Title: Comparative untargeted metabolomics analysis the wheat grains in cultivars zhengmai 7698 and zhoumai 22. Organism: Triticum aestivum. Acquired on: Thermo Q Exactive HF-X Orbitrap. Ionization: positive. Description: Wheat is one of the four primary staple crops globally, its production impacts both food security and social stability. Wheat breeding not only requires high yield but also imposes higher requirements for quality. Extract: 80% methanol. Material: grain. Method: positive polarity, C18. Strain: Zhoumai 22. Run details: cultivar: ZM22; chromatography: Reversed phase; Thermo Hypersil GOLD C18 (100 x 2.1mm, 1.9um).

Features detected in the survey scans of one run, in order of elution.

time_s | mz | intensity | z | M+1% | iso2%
336 | 983.2800 | 1.6e7 | 1 | 47 | 26
336 | 659.3391 | 1.4e7 | 1 | 35 | -
336 | 615.1689 | 1.3e7 | 1 | 31 | -
336 | 195.1022 | 1.1e7 | - | - | -
336 | 579.3255 | 1.1e7 | 1 | 33 | -
336 | 573.3389 | 8.7e6 | 1 | 30 | -
336 | 467.2736 | 8.6e6 | 1 | 22 | -
336 | 427.1369 | 8.3e6 | - | - | -
336 | 765.2371 | 6.6e6 | 1 | 42 | -
336 | 575.3043 | 5.2e6 | - | - | -
336 | 455.1704 | 5.2e6 | - | - | -
336 | 583.1651 | 5.0e6 | - | - | -
336 | 441.1162 | 5.0e6 | - | - | -
336 | 217.0840 | 4.9e6 | - | - | -
336 | 681.2161 | 4.8e6 | - | - | -
336 | 643.3441 | 2.6e7 | 1 | 34 | -
336 | 189.1277 | 1.2e7 | - | - | -
336 | 577.3202 | 8.4e6 | 1 | 29 | -
336 | 225.1488 | 8.1e6 | - | - | -
336 | 239.0893 | 7.3e6 | - | - | -
336 | 601.1904 | 5.4e6 | - | - | -
336 | 663.3706 | 4.3e6 | - | - | -
336 | 135.0805 | 4.1e6 | - | - | -
337 | 223.0942 | 5.8e6 | - | - | -
337 | 651.2054 | 4.6e6 | - | - | -
337 | 383.1478 | 4.5e6 | - | - | -
338 | 361.1472 | 1.3e7 | - | - | -
338 | 621.1947 | 9.2e6 | 1 | 37 | -
338 | 204.0634 | 7.4e6 | - | - | -
338 | 665.2078 | 4.8e6 | - | - | -
338 | 687.1901 | 4.8e6 | - | - | -
338 | 455.1318 | 4.4e6 | - | - | -
338 | 847.2786 | 4.2e6 | 1 | 44 | -
338 | 136.0758 | 3.9e6 | - | - | -
338 | 425.1209 | 1.5e7 | 1 | 23 | -
338 | 301.1074 | 1.0e7 | - | - | -
338 | 245.1151 | 6.2e6 | - | - | -
338 | 273.1310 | 6.2e6 | - | - | -
338 | 385.1281 | 5.3e6 | - | - | -
338 | 633.2166 | 4.5e6 | - | - | -
338 | 403.1389 | 4.3e6 | - | - | -
338 | 457.2414 | 4.0e6 | - | - | -
338 | 719.2170 | 3.9e6 | - | - | -
339 | 417.1546 | 2.8e7 | 1 | 27 | -
339 | 439.3147 | 1.7e7 | 1 | 24 | -
339 | 233.0811 | 1.7e7 | 1 | 14 | -
339 | 179.0706 | 1.2e7 | - | - | -
339 | 667.2368 | 7.4e6 | 1 | 40 | -
339 | 397.1264 | 6.5e6 | - | - | -
339 | 353.1365 | 5.8e6 | - | - | -
339 | 251.0916 | 5.2e6 | - | - | -
339 | 325.1073 | 4.7e6 | - | - | -
339 | 341.1575 | 4.5e6 | - | - | -
339 | 175.0757 | 4.4e6 | - | - | -
339 | 607.2159 | 3.9e6 | - | - | -
339 | 373.1282 | 3.8e6 | - | - | -
339 | 395.1102 | 1.9e7 | 1 | 21 | -
339 | 355.1178 | 9.2e6 | - | - | -
339 | 343.1364 | 9.1e6 | - | - | -
339 | 197.0786 | 6.8e6 | - | - | -
339 | 309.1674 | 6.2e6 | - | - | -
339 | 219.0656 | 5.5e6 | - | - | -
339 | 1244.5637 | 4.9e6 | 2 | 155 | -
339 | 649.1893 | 4.5e6 | - | - | -
339 | 123.0807 | 4.4e6 | - | - | -
340 | 391.2593 | 2.0e7 | 1 | 24 | -
340 | 559.3594 | 1.2e7 | 1 | 32 | -
340 | 373.2487 | 1.2e7 | 1 | 26 | -
340 | 417.2837 | 8.5e6 | 1 | 26 | -
340 | 581.3414 | 8.0e6 | 1 | 37 | -
340 | 509.1634 | 5.1e6 | - | - | -
340 | 661.3547 | 4.9e6 | - | - | -
341 | 411.1998 | 2.5e7 | 1 | 21 | -
341 | 645.3596 | 2.2e7 | 1 | 35 | 16
341 | 441.1524 | 1.6e7 | 1 | 23 | -
341 | 429.1735 | 1.4e7 | - | - | -
341 | 647.3255 | 1.2e7 | 1 | 34 | -
341 | 393.1170 | 9.3e6 | 1 | 23 | -
341 | 637.2261 | 8.5e6 | 1 | 35 | -
341 | 1244.8140 | 7.8e6 | 2 | 84 | -
341 | 833.2994 | 6.7e6 | 1 | 52 | -
341 | 387.1440 | 6.6e6 | - | - | -
341 | 619.1780 | 4.5e6 | - | - | -
341 | 1005.3366 | 4.0e6 | - | - | -
341 | 375.2644 | 2.0e7 | 1 | 23 | -
341 | 455.3098 | 1.2e7 | 1 | 26 | -
341 | 357.2537 | 1.1e7 | 1 | 25 | -
341 | 414.2550 | 8.1e6 | - | - | -
341 | 643.2396 | 6.2e6 | 1 | 32 | -
341 | 515.1550 | 5.4e6 | - | - | -
341 | 221.1153 | 4.5e6 | - | - | -
342 | 415.2567 | 3.0e7 | 1 | 24 | -
342 | 285.1310 | 2.5e7 | 1 | 15 | -
342 | 561.3254 | 2.2e7 | 1 | 29 | -
342 | 359.1314 | 1.5e7 | 1 | 16 | -
342 | 665.2214 | 1.1e7 | 1 | 36 | -
342 | 289.0684 | 9.8e6 | - | - | -
342 | 129.0548 | 7.4e6 | - | - | -
342 | 161.0810 | 7.4e6 | - | - | -
342 | 227.1644 | 6.2e6 | - | - | -
342 | 245.1386 | 5.6e6 | - | - | -
342 | 843.2324 | 5.4e6 | 1 | 40 | -
342 | 501.3060 | 5.0e6 | - | - | -
342 | 615.2416 | 4.7e6 | - | - | -
342 | 241.1048 | 4.3e6 | - | - | -
342 | 523.1788 | 3.8e6 | - | - | -
342 | 197.1176 | 2.7e7 | 1 | 12 | -
342 | 389.1420 | 1.0e7 | - | - | -
342 | 453.1733 | 8.1e6 | 1 | 22 | -
342 | 481.2058 | 3.9e6 | - | - | -
343 | 269.1361 | 1.0e7 | - | - | -
343 | 209.1539 | 7.1e6 | - | - | -
343 | 146.0601 | 5.4e6 | - | - | -
343 | 497.1996 | 2.7e7 | 1 | 24 | -
343 | 451.2785 | 2.4e7 | 1 | 24 | -
343 | 301.1624 | 1.6e7 | 1 | 14 | -
343 | 241.1436 | 1.5e7 | 1 | 14 | -
343 | 275.0915 | 9.3e6 | - | - | -
343 | 457.2064 | 4.2e6 | - | - | -
343 | 297.0735 | 4.0e6 | - | - | -
343 | 831.2838 | 3.9e6 | - | - | -
343 | 224.1260 | 3.8e6 | - | - | -
344 | 435.2836 | 2.3e7 | - | - | -
344 | 263.1256 | 2.3e7 | 1 | 14 | -
344 | 479.1892 | 1.8e7 | 1 | 24 | -
344 | 311.1467 | 1.7e7 | 1 | 15 | -
344 | 133.1013 | 8.5e6 | - | - | -
344 | 323.1468 | 8.3e6 | - | - | -
344 | 191.1433 | 8.1e6 | - | - | -
344 | 635.2106 | 7.1e6 | 1 | 35 | -
344 | 443.2258 | 6.8e6 | - | - | -
344 | 305.0999 | 4.1e6 | - | - | -
344 | 427.1945 | 3.9e6 | - | - | -
345 | 393.1886 | 2.4e7 | 1 | 21 | -
345 | 441.2462 | 1.1e7 | 1 | 27 | -
345 | 240.1572 | 6.7e6 | - | - | -
345 | 383.2043 | 6.7e6 | - | - | -
345 | 116.1073 | 4.7e6 | - | - | -
345 | 137.0962 | 4.6e6 | - | - | -
345 | 605.1997 | 4.3e6 | - | - | -
345 | 619.3206 | 4.8e6 | - | - | -
346 | 163.0756 | 2.0e7 | - | - | -
346 | 557.2935 | 1.5e7 | 1 | 31 | -
346 | 295.1519 | 6.1e6 | - | - | -
346 | 436.2867 | 5.6e6 | - | - | -
346 | 195.0630 | 5.1e6 | - | - | -
346 | 307.1518 | 5.0e6 | - | - | -
346 | 185.0576 | 4.7e6 | - | - | -
346 | 323.1832 | 3.9e6 | - | - | -
346 | 961.4207 | 2.8e7 | 2 | 59 | -
346 | 961.1702 | 2.3e7 | 2 | 110 | -
346 | 955.6751 | 1.8e7 | 2 | 104 | -
346 | 1273.5641 | 1.3e7 | 3 | 171 | -
346 | 1254.5572 | 8.3e6 | 3 | 164 | -
346 | 791.3682 | 7.4e6 | 1 | 44 | -
346 | 307.1884 | 7.4e6 | - | - | -
346 | 941.1690 | 6.9e6 | - | - | -
346 | 439.2305 | 6.7e6 | - | - | -
346 | 241.0686 | 6.0e6 | - | - | -
346 | 218.2118 | 5.8e6 | - | - | -
346 | 645.3102 | 5.5e6 | - | - | -
346 | 966.6653 | 5.2e6 | 2 | 115 | -
346 | 573.2886 | 4.8e6 | - | - | -
346 | 475.2792 | 4.6e6 | - | - | -
346 | 383.1112 | 4.5e6 | - | - | -
346 | 1261.8842 | 4.2e6 | 3 | 223 | -
346 | 1289.2203 | 3.9e6 | - | - | -
346 | 395.2052 | 3.8e6 | - | - | -
347 | 955.9254 | 2.3e7 | 2 | 64 | -
347 | 947.1654 | 1.7e7 | 1 | 21 | -
347 | 941.6702 | 1.3e7 | 2 | 65 | -
347 | 946.9148 | 1.3e7 | 2 | 109 | -
347 | 960.9198 | 1.1e7 | - | - | -
347 | 941.4195 | 1.1e7 | 2 | 110 | -
347 | 955.4246 | 1.0e7 | - | - | -
347 | 233.1151 | 9.7e6 | - | - | -
347 | 947.6660 | 9.2e6 | - | - | -
347 | 946.6644 | 7.5e6 | - | - | -
347 | 321.1310 | 7.4e6 | - | - | -
347 | 1280.8918 | 6.7e6 | 3 | 171 | -
347 | 273.1675 | 5.7e6 | - | - | -
348 | 1288.8875 | 4.6e6 | - | - | -
348 | 330.1314 | 4.2e6 | - | - | -
348 | 703.3513 | 7.3e6 | 1 | 37 | -
349 | 261.1100 | 2.2e7 | 1 | 15 | -
349 | 399.1628 | 1.6e7 | 1 | 19 | -
349 | 705.3671 | 9.8e6 | 1 | 33 | -
349 | 414.3367 | 7.4e6 | 1 | 28 | -
349 | 621.3360 | 7.3e6 | 1 | 34 | -
349 | 207.0993 | 4.5e6 | - | - | -
350 | 357.1520 | 4.8e6 | - | - | -
351 | 367.2093 | 2.6e7 | 1 | 21 | -
351 | 342.1161 | 2.0e7 | 1 | 19 | -
351 | 222.1466 | 1.8e7 | 1 | 14 | -
351 | 223.1306 | 1.7e7 | 1 | 12 | -
351 | 267.1205 | 1.7e7 | 1 | 12 | -
351 | 557.1655 | 1.6e7 | 1 | 37 | -
351 | 308.2221 | 1.4e7 | 1 | 16 | -
351 | 217.1437 | 1.3e7 | - | - | -
351 | 233.0760 | 1.0e7 | - | - | -
